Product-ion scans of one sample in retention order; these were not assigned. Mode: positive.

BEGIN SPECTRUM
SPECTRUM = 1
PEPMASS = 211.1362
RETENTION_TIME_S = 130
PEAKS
83.099 = 27, 112.088 = 36, 120.080 = 22, 130.084 = 100
133.089 = 40, 138.126 = 12, 151.933 = 26, 171.090 = 27
175.096 = 27, 184.007 = 25, 192.095 = 23, 193.110 = 30
194.946 = 30, 199.143 = 31
END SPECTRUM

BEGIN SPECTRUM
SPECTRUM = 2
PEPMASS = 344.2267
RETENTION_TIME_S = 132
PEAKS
89.057 = 41, 131.069 = 36, 133.084 = 55, 141.102 = 42
175.110 = 28, 177.115 = 47, 181.045 = 39, 181.093 = 47
193.049 = 21, 214.120 = 43, 222.939 = 34, 229.177 = 30
288.207 = 46, 302.013 = 36, 307.092 = 39, 308.113 = 50
314.963 = 38, 323.047 = 43, 323.147 = 27, 325.091 = 40
326.181 = 38, 327.197 = 44, 328.198 = 100, 329.294 = 24
331.897 = 8
END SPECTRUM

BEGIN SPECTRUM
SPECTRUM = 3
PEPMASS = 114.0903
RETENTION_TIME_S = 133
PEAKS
113.886 = 16, 114.066 = 24, 114.089 = 100, 114.122 = 20
END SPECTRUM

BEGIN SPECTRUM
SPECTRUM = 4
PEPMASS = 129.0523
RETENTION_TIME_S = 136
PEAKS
87.002 = 48, 105.030 = 79, 110.022 = 41, 118.037 = 29
129.053 = 100
END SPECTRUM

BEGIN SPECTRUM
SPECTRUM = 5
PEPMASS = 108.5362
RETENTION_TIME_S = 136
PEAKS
77.997 = 25, 86.005 = 20, 87.003 = 100, 87.866 = 13
90.945 = 61, 96.005 = 11, 98.015 = 52, 104.032 = 39
106.030 = 26
END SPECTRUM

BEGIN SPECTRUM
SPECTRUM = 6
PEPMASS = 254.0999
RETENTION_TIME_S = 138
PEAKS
86.061 = 57, 87.046 = 36, 112.079 = 22, 121.084 = 4
124.035 = 42, 153.092 = 50, 168.993 = 23, 170.026 = 25
172.097 = 95, 209.060 = 47, 209.160 = 35, 211.990 = 33
213.182 = 27, 214.924 = 45, 219.094 = 35, 234.943 = 39
235.095 = 34, 237.157 = 32, 239.147 = 43, 242.963 = 19
244.260 = 12, 254.099 = 100
END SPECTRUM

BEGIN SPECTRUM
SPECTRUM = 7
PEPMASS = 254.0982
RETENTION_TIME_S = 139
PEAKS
87.046 = 52, 109.063 = 43, 124.073 = 25, 147.994 = 50
171.897 = 22, 172.095 = 100, 172.122 = 39, 172.140 = 15
172.169 = 21, 173.130 = 11, 174.099 = 28, 193.154 = 19
195.132 = 34, 197.036 = 31, 212.103 = 49, 213.943 = 39
215.195 = 35, 231.993 = 21, 232.042 = 52, 232.069 = 37
232.099 = 13, 232.284 = 11, 232.975 = 34, 234.035 = 32
235.199 = 42, 237.255 = 11, 239.142 = 43, 246.920 = 21
END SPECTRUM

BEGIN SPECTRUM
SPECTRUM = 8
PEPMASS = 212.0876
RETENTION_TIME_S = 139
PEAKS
85.064 = 47, 97.989 = 14, 99.040 = 32, 130.083 = 83
135.080 = 42, 149.943 = 33, 150.060 = 33, 151.933 = 34
166.091 = 69, 168.123 = 35, 179.942 = 12, 183.059 = 32
187.968 = 35, 192.009 = 46, 194.932 = 30, 195.029 = 60
195.124 = 100
END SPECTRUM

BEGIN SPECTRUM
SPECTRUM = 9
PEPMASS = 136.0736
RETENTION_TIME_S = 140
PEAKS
90.947 = 31, 94.062 = 25, 117.954 = 33, 118.948 = 23
136.075 = 100
END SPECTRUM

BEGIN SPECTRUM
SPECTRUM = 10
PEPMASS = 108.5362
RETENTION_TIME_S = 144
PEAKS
86.998 = 80, 96.009 = 100, 98.870 = 35
END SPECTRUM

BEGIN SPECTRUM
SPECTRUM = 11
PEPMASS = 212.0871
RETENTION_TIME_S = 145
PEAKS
95.048 = 24, 99.038 = 27, 109.100 = 25, 111.086 = 15
125.985 = 18, 130.085 = 20, 131.090 = 12, 132.093 = 24
135.078 = 21, 137.132 = 22, 139.107 = 16, 144.000 = 28
149.058 = 24, 153.090 = 21, 153.161 = 24, 175.042 = 21
185.004 = 25, 193.000 = 18, 195.124 = 15, 203.036 = 21
212.087 = 100
END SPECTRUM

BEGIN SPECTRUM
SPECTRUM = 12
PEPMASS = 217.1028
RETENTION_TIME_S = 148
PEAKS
97.989 = 10, 122.101 = 36, 123.083 = 43, 132.095 = 21
133.987 = 12, 158.081 = 40, 163.038 = 24, 169.001 = 34
175.092 = 28, 176.965 = 32, 177.981 = 34, 194.945 = 45
217.102 = 100
END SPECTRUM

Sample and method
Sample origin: Homo sapiens
Acquired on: maXis
Sample: material: skin swab, Foot; time: week 0; method: C18 positive ESI, maXis Q-TOF; treatment: personal products before study; clinical group: healthy
Title: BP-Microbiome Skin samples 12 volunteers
